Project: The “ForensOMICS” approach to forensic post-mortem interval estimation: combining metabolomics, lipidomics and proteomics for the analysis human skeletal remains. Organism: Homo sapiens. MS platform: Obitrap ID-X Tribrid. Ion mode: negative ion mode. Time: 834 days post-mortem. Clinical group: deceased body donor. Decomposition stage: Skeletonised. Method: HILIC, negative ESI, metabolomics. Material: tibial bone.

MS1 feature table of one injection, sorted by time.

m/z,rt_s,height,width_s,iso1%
781.566,471,3.9e4,7,-
878.552,471,3.8e4,10,47
491.315,471,3.7e4,82,-
895.775,471,1.2e5,5,58
869.759,471,1.2e5,5,62
1009.861,471,1.0e5,5,78
983.845,471,9.8e4,6,74
748.551,471,6.1e4,4,-
761.447,471,5.4e4,5,-
803.418,471,5.3e4,6,-
730.537,471,4.5e4,6,-
741.448,471,4.1e4,4,-
941.799,471,4.0e4,6,-
1055.660,471,4.0e4,4,-
607.324,471,3.9e4,8,-
871.405,471,3.9e4,7,-
862.638,471,3.6e4,6,76
693.459,472,8.7e4,6,54
667.445,472,7.8e4,6,56
795.591,472,7.7e4,14,-
663.432,472,4.5e4,6,-
636.574,472,4.4e4,11,-
689.447,472,4.3e4,7,57
573.462,472,4.1e4,5,-
847.651,472,4.1e4,6,60
809.435,472,4.0e4,6,-
967.814,472,4.0e4,4,72
618.520,472,1.4e5,5,51
605.474,472,1.3e5,5,-
673.461,472,1.2e5,6,47
836.616,472,6.5e4,10,-
735.432,472,5.9e4,6,58
877.550,472,5.4e4,10,-
643.356,472,5.3e4,3,-
742.528,472,5.0e4,5,40
411.268,472,4.2e4,8,-
1102.002,472,3.6e4,5,78
699.476,473,1.4e5,6,-
639.557,473,1.0e5,9,-
666.576,473,8.9e4,9,35
685.422,473,6.6e4,36,-
829.433,473,5.9e4,6,-
767.463,473,4.1e4,6,63
835.450,473,4.0e4,7,52
789.610,474,1.0e5,5,49
609.434,474,4.8e4,4,-
942.776,475,4.5e4,7,55
705.531,475,5.2e4,4,-
356.279,476,1.7e5,6,28
640.551,476,1.2e5,6,56
630.520,476,5.8e4,6,-
841.640,476,5.8e4,5,-
531.440,478,4.8e4,6,-
603.482,479,5.3e4,5,30
898.749,479,8.3e4,5,57
412.121,479,6.8e4,20,-
661.552,479,6.6e4,5,50
614.533,479,5.1e4,5,49
709.361,479,4.8e4,7,-
688.570,479,4.5e4,7,53
646.853,479,3.6e4,26,-
589.518,480,9.1e4,15,-
710.500,480,4.3e4,5,-
586.495,481,1.1e5,5,46
471.382,481,7.4e4,5,39
815.624,481,3.6e4,5,43
652.511,481,1.7e5,5,36
784.555,481,1.4e5,5,58
624.448,481,8.9e4,4,57
893.609,481,5.3e4,7,51
721.433,481,5.1e4,5,-
835.552,481,4.5e4,5,66
886.575,481,4.2e4,5,64
722.435,481,4.0e4,5,-
638.534,481,3.7e4,6,-
609.507,482,2.0e5,6,40
623.450,482,1.0e5,5,-
631.489,482,7.0e4,6,-
597.427,483,1.2e5,5,42
581.524,483,1.2e5,5,31
623.534,483,7.2e4,5,35
881.542,483,5.4e4,5,61
675.531,483,5.4e4,6,46
685.560,483,4.6e4,4,50
571.495,483,5.9e4,5,27
930.776,483,5.7e4,5,62
895.775,483,4.7e4,8,-
1010.864,483,4.3e4,6,41
1009.861,483,4.1e4,6,-
696.505,483,3.6e4,5,-
827.585,484,5.5e4,5,46
725.606,484,4.4e4,6,41
886.750,484,1.6e5,5,56
705.438,485,2.1e5,4,54
560.347,485,1.1e5,60,-
466.301,485,4.3e4,36,-
742.528,485,4.1e4,5,-
856.604,485,3.9e4,6,51
394.261,486,1.3e5,79,-
618.521,486,1.2e5,5,37
645.540,486,4.4e4,5,53
743.530,486,3.8e4,3,-
801.570,487,6.0e4,5,-
578.866,487,5.9e4,64,-
484.328,488,5.3e4,61,-
631.345,488,4.9e4,56,-
572.479,488,4.6e4,4,33
590.521,488,4.4e4,8,-
1163.257,488,4.2e4,5,95
1173.285,489,1.2e5,4,111
605.334,489,5.3e4,17,-
664.511,490,1.2e5,4,36
635.532,490,4.2e4,4,43
510.879,491,7.5e4,89,-
626.534,492,8.5e4,5,44
730.538,492,7.7e4,5,59
756.549,492,7.6e4,6,56
962.675,492,7.4e4,5,56
640.550,492,6.4e4,5,49
616.505,492,6.3e4,5,57
821.624,492,4.4e4,5,-
630.521,492,3.7e4,5,45
601.514,493,1.1e5,6,-
698.501,493,8.5e4,5,63
491.445,493,3.6e4,5,-
534.282,493,3.5e4,32,-
652.511,493,4.2e4,5,56
549.523,494,1.9e5,12,34
609.344,494,1.4e5,5,42
599.317,494,9.6e4,5,53
1014.705,494,8.4e4,5,49
959.336,494,6.8e4,5,62
376.902,494,3.8e4,75,-
781.579,494,1.3e5,6,52
622.539,494,4.3e4,8,-
588.895,495,1.0e5,63,-
722.406,495,5.8e4,54,-
771.552,495,4.8e4,5,-
737.591,496,1.4e5,5,44
720.408,496,1.1e5,66,-
898.630,496,5.8e4,5,-
988.690,496,5.5e4,6,70
832.449,496,4.1e4,22,-
848.642,496,3.9e4,7,62
483.326,497,1.4e5,85,-
868.634,497,3.6e4,22,-
832.604,497,1.1e5,6,53
600.510,497,7.8e4,8,-
743.600,497,4.1e4,3,35
794.600,497,3.7e4,5,-
723.406,497,3.6e4,34,-
939.600,498,9.0e4,5,65
809.614,498,5.3e4,5,-
1007.587,498,4.6e4,5,-
763.607,499,1.7e5,5,57
611.542,499,6.3e4,8,25
933.582,499,3.8e4,6,60
575.538,499,1.6e5,6,36
686.426,499,8.8e4,72,-
660.398,499,7.7e4,82,44
798.423,499,6.4e4,35,-
618.351,499,4.1e4,31,-
991.631,500,1.4e5,6,56
775.573,500,7.8e4,5,49
721.410,500,6.7e4,56,-
913.608,500,6.4e4,13,-
793.597,500,5.8e4,6,-
985.613,500,5.1e4,5,60
981.600,500,4.5e4,3,-
1053.599,500,3.6e4,6,-
845.628,500,8.1e4,6,67
1059.617,500,5.4e4,6,66
870.755,500,4.6e4,5,66
835.736,500,4.0e4,8,60
701.591,502,1.1e5,6,49
725.606,502,7.5e4,6,48
1033.602,502,3.5e4,6,-
858.618,503,6.7e4,7,-
897.628,503,2.0e5,6,54
965.615,503,7.6e4,5,55
822.611,503,5.2e4,15,-
815.585,503,4.1e4,5,47
819.613,503,4.0e4,6,-
790.403,503,3.5e4,33,-
628.549,504,6.0e4,5,52
543.440,504,3.5e4,3,-
482.331,505,1.1e5,62,-
737.591,505,7.8e4,5,-
656.523,505,5.0e4,5,53
570.337,505,4.6e4,57,-
618.521,505,4.5e4,5,42
691.596,506,1.0e5,5,48
844.413,506,6.3e4,36,-
747.426,506,5.1e4,46,-
799.426,506,4.5e4,9,-
759.576,506,3.9e4,6,-
763.607,506,1.8e5,5,54
739.622,506,5.8e4,7,66
658.484,506,5.1e4,4,-
733.438,506,4.8e4,54,42
